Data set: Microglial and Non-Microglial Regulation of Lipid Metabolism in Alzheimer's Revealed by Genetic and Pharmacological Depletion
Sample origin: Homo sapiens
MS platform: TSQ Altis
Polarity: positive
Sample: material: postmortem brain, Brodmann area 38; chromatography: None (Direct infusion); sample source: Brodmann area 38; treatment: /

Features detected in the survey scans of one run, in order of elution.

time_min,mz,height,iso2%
0.06,594.3,1.1e5,-
0.06,600.7,9.6e4,-
0.06,642.0,9.1e4,-
0.07,637.0,1.7e5,-
0.07,557.8,7.9e4,-
0.07,790.8,7.7e4,-
0.09,748.4,2.4e5,-
0.09,551.0,1.2e5,-
0.09,751.9,7.8e4,-
0.10,494.8,1.9e5,-
0.10,499.3,1.3e5,-
0.10,609.9,8.5e4,-
0.10,687.9,6.9e4,-
0.10,683.9,5.0e4,-
0.11,592.9,1.9e5,-
0.12,603.6,1.3e5,-
0.12,710.9,1.1e5,-
0.12,659.5,7.8e4,-
0.12,522.2,7.5e4,-
0.14,518.7,4.8e5,-
0.14,509.9,3.3e5,-
0.14,615.6,2.2e5,-
0.14,664.6,5.9e4,-
0.15,540.9,3.7e5,-
0.15,515.6,1.1e5,-
0.16,578.8,4.1e5,-
0.17,613.6,4.9e5,-
0.17,599.4,2.5e5,-
0.17,703.8,9.9e4,-
0.17,705.7,8.1e4,-
0.19,525.6,1.3e5,-
0.19,730.6,1.2e5,-
0.19,564.7,9.9e4,-
0.20,569.6,2.7e5,-
0.20,667.4,1.6e5,-
0.20,550.5,1.0e5,-
0.21,485.3,2.4e5,-
0.21,528.6,2.2e5,-
0.21,715.8,1.0e5,-
0.21,715.1,5.2e4,-
0.22,618.5,3.8e5,-
0.22,611.0,1.5e5,-
0.22,544.7,1.3e5,-
0.22,482.6,1.2e5,-
0.22,539.1,1.1e5,-
0.22,565.5,7.4e4,-
0.26,690.4,3.4e5,-
